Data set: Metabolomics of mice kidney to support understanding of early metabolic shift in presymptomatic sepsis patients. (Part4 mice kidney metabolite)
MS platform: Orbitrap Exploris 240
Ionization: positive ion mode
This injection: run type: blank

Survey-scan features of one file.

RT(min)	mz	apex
12.73	472.781	5.9e4
12.73	89.964	5.8e4
12.75	157.084	5.8e4
12.75	207.138	4.7e4
12.76	584.473	3.6e5
12.76	73.969	6.4e4
12.76	230.890	6.4e4
12.76	513.417	5.3e4
12.76	142.086	5.2e4
12.77	183.174	6.8e4
12.77	448.350	5.4e4
12.78	279.232	6.6e4
12.78	135.969	6.0e4
12.78	121.954	5.7e4
12.79	285.221	1.3e5
12.79	249.206	7.2e4
12.79	190.988	6.9e4
12.79	253.946	6.3e4
12.79	152.969	5.9e4
12.80	540.447	4.1e5
12.80	625.588	7.8e4
12.80	593.442	7.0e4
12.80	193.970	6.5e4
12.80	144.102	6.3e4
12.80	313.310	6.1e4
12.80	207.159	6.0e4
12.80	556.442	4.7e4
12.81	150.112	7.2e4
12.81	196.126	6.0e4
12.81	278.246	5.5e4
12.82	489.807	7.8e4
12.82	215.126	6.5e4
12.83	246.178	7.4e4
12.83	185.154	6.7e4
12.83	440.870	6.5e4
12.83	253.142	6.4e4
12.83	93.070	6.1e4
12.83	760.464	5.7e4
12.83	133.960	5.5e4
12.84	144.983	6.6e4
12.84	210.110	6.3e4
12.84	225.110	6.1e4
12.86	496.421	4.7e5
12.86	551.345	8.8e4
12.86	494.173	8.3e4
12.86	282.204	7.5e4
12.86	89.071	7.0e4
12.86	168.102	6.3e4
12.86	225.185	5.7e4
12.86	177.956	4.7e4
12.87	445.120	1.0e5
12.87	163.075	8.6e4
12.87	579.362	8.5e4
12.87	670.233	6.7e4
12.87	347.126	6.5e4
12.87	614.484	5.6e4
12.87	135.080	5.5e4
12.88	631.392	8.2e4
12.88	113.096	7.9e4
12.88	131.070	6.9e4
12.88	229.143	6.4e4
12.88	207.174	5.9e4
12.88	193.159	5.8e4
12.88	423.275	5.7e4
12.88	309.240	5.5e4
12.89	472.781	6.7e4
12.89	139.075	6.4e4
12.89	700.265	5.9e4
12.90	452.395	3.3e5
12.90	469.295	7.8e4
12.90	446.802	6.7e4
12.90	136.990	6.4e4
12.90	587.869	6.2e4
12.90	233.175	5.4e4
12.91	507.794	4.6e5
12.91	294.920	4.4e5
12.91	521.773	3.6e5
12.91	806.570	3.0e5
12.91	481.817	1.7e5
12.91	502.839	1.4e5
12.91	359.243	8.9e4
12.91	517.779	8.6e4
12.91	350.947	7.9e4
12.91	181.987	7.2e4
12.91	197.117	6.4e4
12.91	369.384	6.3e4
12.92	304.261	2.9e5
12.92	672.525	1.3e5
12.92	213.160	7.1e4
12.92	380.337	6.3e4
12.93	111.080	7.2e4
12.93	285.206	6.3e4
12.93	88.021	6.1e4
12.93	533.341	5.9e4
12.94	653.406	7.9e4
12.94	315.253	6.7e4
12.95	408.369	1.4e5
12.95	543.842	8.8e4
12.95	230.183	7.1e4
12.95	343.296	6.4e4
12.95	272.259	6.0e4
12.95	716.438	5.6e4
12.96	244.191	8.6e4
12.96	157.084	5.8e4
12.96	93.070	5.4e4
12.98	608.386	6.9e4
12.99	631.392	9.2e4
12.99	154.123	6.7e4
12.99	187.133	6.6e4
13.00	628.500	1.9e5
13.00	374.307	1.3e5
13.00	158.096	1.0e5
13.00	491.309	8.2e4
13.00	297.242	7.7e4
13.00	206.988	6.9e4
13.00	397.272	6.7e4
13.00	287.269	6.3e4
13.00	350.947	6.0e4
13.01	239.237	1.9e5
13.01	683.544	1.8e5
13.01	268.227	6.2e4
13.01	489.314	6.0e4
13.02	362.327	2.7e5
13.02	807.573	1.7e5
13.02	691.351	7.2e4
13.02	220.935	7.1e4
13.02	287.149	7.0e4
13.02	97.101	6.6e4
13.02	300.290	6.5e4
13.03	521.829	9.1e4
13.03	127.112	7.4e4
13.03	257.248	7.3e4
13.03	804.489	6.8e4
13.03	158.118	6.4e4
13.03	760.463	5.7e4
13.03	309.241	5.6e4
13.03	142.086	5.2e4
13.04	270.279	1.4e5
13.04	388.323	7.6e4
13.04	127.075	7.3e4
13.04	313.178	6.4e4
13.04	609.881	5.7e4
13.05	584.473	2.3e5
13.05	85.101	7.3e4
13.06	760.582	1.1e5
13.06	198.185	9.0e4
13.06	440.869	7.4e4
13.06	67.054	6.5e4
13.06	439.203	5.8e4
13.06	556.442	5.0e4
13.07	181.987	6.1e4
13.07	503.799	6.0e4
13.07	291.196	5.6e4
13.07	215.070	5.5e4
13.08	455.288	7.2e4
13.08	119.085	6.2e4
13.10	541.451	7.9e4
13.10	213.185	7.1e4
13.10	215.126	7.0e4
13.11	350.947	7.7e4
13.11	469.295	7.2e4
13.11	73.969	6.4e4
13.11	207.138	6.2e4
13.11	210.110	6.0e4
13.11	684.204	5.6e4
13.11	177.956	5.4e4
13.12	716.552	7.9e4
13.12	429.369	7.8e4
13.12	193.122	7.3e4
13.12	522.598	6.5e4
13.13	808.577	5.4e4
13.14	672.526	1.4e5
13.14	369.384	8.3e4
13.14	565.855	6.4e4
13.14	670.233	6.4e4
13.14	467.301	6.4e4
13.14	614.572	6.2e4
13.14	230.890	6.0e4
13.14	225.185	5.9e4
13.15	557.348	1.0e5
13.15	158.097	7.8e4
13.15	127.075	6.8e4
13.15	448.350	6.4e4
13.15	129.048	6.1e4
13.15	380.337	5.7e4
13.15	241.142	4.7e4
13.16	497.424	8.1e4
13.16	125.107	5.2e4
13.17	327.078	8.5e4
13.17	246.178	6.3e4
13.17	158.118	5.7e4
13.18	177.112	5.7e4
13.18	200.165	5.5e4
13.19	629.503	8.5e4
13.19	193.970	5.5e4
13.21	148.973	6.4e4
13.21	187.096	5.3e4
13.21	532.711	5.0e4
13.22	513.322	9.9e4
13.22	136.990	7.1e4
13.22	587.868	6.9e4
13.22	691.351	6.8e4
13.22	303.289	6.3e4
13.22	350.327	6.3e4
13.22	511.328	6.1e4
13.23	452.395	1.9e5
13.23	628.500	1.8e5
13.23	808.578	7.9e4
13.23	394.353	7.3e4
13.23	184.145	5.7e4
13.23	163.112	5.5e4
13.24	584.473	2.5e5
13.24	489.315	8.6e4
13.24	103.050	7.7e4
13.24	481.891	6.8e4
13.24	552.484	6.6e4
13.24	207.174	5.6e4
13.25	220.935	7.6e4
13.25	139.075	7.0e4
13.25	716.438	6.6e4
13.25	315.253	5.7e4
13.25	268.227	5.1e4
13.25	522.753	5.0e4
13.26	135.117	7.4e4
13.26	144.983	7.3e4
13.26	196.126	6.7e4
13.26	288.290	5.6e4
13.27	121.954	7.2e4
13.27	88.039	6.6e4
13.27	135.102	6.5e4
13.27	257.248	5.3e4
13.27	148.977	5.3e4
13.27	394.831	4.9e4
13.28	656.495	6.8e4
13.28	299.162	5.7e4
13.28	291.195	5.7e4
13.28	174.992	5.7e4
13.28	760.463	5.4e4
13.29	472.781	8.0e4
13.29	89.964	8.0e4
13.29	181.987	7.3e4
13.29	244.227	6.6e4
13.29	320.921	5.5e4
13.29	155.047	5.2e4
13.29	211.094	5.0e4
13.30	540.447	2.6e5
13.30	225.185	6.7e4
13.30	287.269	5.8e4
13.31	579.362	8.9e4
13.31	245.051	7.7e4
13.33	543.842	7.4e4
13.33	279.232	6.3e4
13.34	153.127	8.0e4
13.34	632.278	6.1e4
13.34	193.159	6.1e4
13.34	185.154	5.8e4
13.35	272.258	7.1e4
13.35	154.123	7.0e4
13.35	502.840	6.0e4
13.35	218.212	5.4e4
13.36	684.204	6.4e4
13.36	653.407	5.9e4
13.36	225.110	5.6e4
13.36	148.097	5.4e4
13.37	237.185	7.4e4
13.37	300.290	7.3e4
13.37	155.047	5.9e4
13.37	268.227	5.5e4
13.37	97.101	5.5e4
13.38	497.424	9.3e4
13.38	143.070	7.1e4
13.38	230.890	6.7e4
13.38	361.222	5.7e4
13.38	348.311	5.6e4
13.39	614.484	5.2e4
13.39	448.350	4.9e4
13.40	612.468	8.6e4
13.40	573.359	6.9e4
13.40	102.055	4.8e4
13.41	496.421	2.6e5
13.41	269.211	7.6e4
13.41	532.711	6.6e4
13.41	331.889	6.3e4
13.41	311.295	6.2e4
13.41	343.296	5.1e4
13.42	408.368	1.1e5
13.42	556.442	7.0e4
13.42	313.178	6.8e4
13.42	135.102	6.4e4
13.42	150.112	6.3e4
13.42	103.075	6.0e4
13.42	278.246	5.9e4
13.42	549.507	5.6e4
13.44	452.395	2.1e5
13.44	174.962	7.4e4
13.44	267.268	5.9e4
13.45	359.243	8.0e4
13.45	113.096	7.3e4
13.45	587.868	6.7e4
13.45	193.970	6.4e4
13.45	691.350	6.1e4
13.45	380.337	5.8e4
13.45	804.490	5.5e4
13.45	615.455	5.5e4
13.46	181.987	9.1e4
13.46	394.352	6.9e4
13.46	152.969	6.5e4
13.46	294.866	6.2e4
13.46	144.102	5.9e4
13.46	89.964	5.6e4
13.46	700.266	5.3e4
13.47	568.442	1.1e5
13.47	88.022	8.0e4
13.47	347.126	7.1e4
13.47	203.053	5.2e4
13.48	218.212	6.3e4
13.48	187.133	6.3e4
13.48	684.297	6.1e4
13.48	196.126	5.2e4
13.49	88.039	5.5e4
13.49	190.988	5.3e4
13.49	239.127	5.0e4
13.50	369.384	7.2e4
13.50	73.969	6.7e4
13.50	177.956	5.7e4
13.50	93.070	5.4e4
13.50	439.380	5.0e4
13.51	631.392	7.9e4
13.51	287.149	7.7e4
13.51	291.195	6.0e4
13.51	330.009	4.9e4
13.51	394.831	4.8e4
13.52	564.359	8.5e4
13.53	168.102	6.5e4
13.53	210.110	6.1e4
13.55	427.392	2.1e5
13.55	446.802	7.0e4
13.55	684.203	6.8e4
13.55	528.768	6.4e4
13.55	361.222	6.1e4
13.55	198.149	4.9e4
13.56	303.289	1.3e5
13.56	469.329	7.4e4
13.56	440.869	7.4e4
13.56	174.962	6.3e4
13.56	184.133	6.2e4
13.56	320.921	5.3e4
13.57	543.842	7.8e4
13.57	97.101	7.2e4
13.57	319.284	5.8e4
13.57	502.840	5.8e4
13.57	716.437	5.1e4
13.58	359.243	7.5e4
13.58	270.279	6.1e4
13.58	190.988	6.0e4
13.59	524.416	1.2e5
13.59	554.411	6.7e4
13.59	225.110	6.1e4
13.59	332.290	6.0e4
13.60	87.077	2.4e5
13.60	75.100	4.7e4
13.61	517.778	8.7e4
13.61	70.073	7.3e4
13.61	431.778	5.7e4
13.61	522.598	5.0e4
13.62	350.947	7.2e4
13.62	291.195	6.6e4
13.62	258.215	6.5e4
13.62	203.107	5.0e4
13.63	85.101	7.6e4
13.63	350.327	6.6e4
13.63	343.296	6.5e4
13.63	268.227	6.4e4
13.63	197.117	6.0e4
13.63	614.484	5.6e4
13.63	106.086	5.2e4
13.64	653.407	7.5e4
13.66	595.372	5.8e4
13.66	278.246	5.8e4
13.67	480.390	9.2e4
13.67	716.552	6.6e4
13.67	67.054	6.5e4
13.67	804.491	6.2e4
13.67	503.799	5.1e4
13.68	187.133	7.5e4
13.68	135.102	7.2e4
13.68	631.393	6.5e4
13.68	200.165	5.4e4
13.68	129.048	5.2e4
13.69	337.272	8.3e4
13.69	297.242	8.2e4
13.69	337.932	7.1e4
13.69	481.891	7.0e4
13.69	97.101	6.7e4
13.69	203.053	6.3e4
13.70	279.232	8.6e4
13.70	225.185	7.0e4
13.70	131.070	6.9e4
13.70	73.969	6.7e4
13.70	193.970	6.5e4
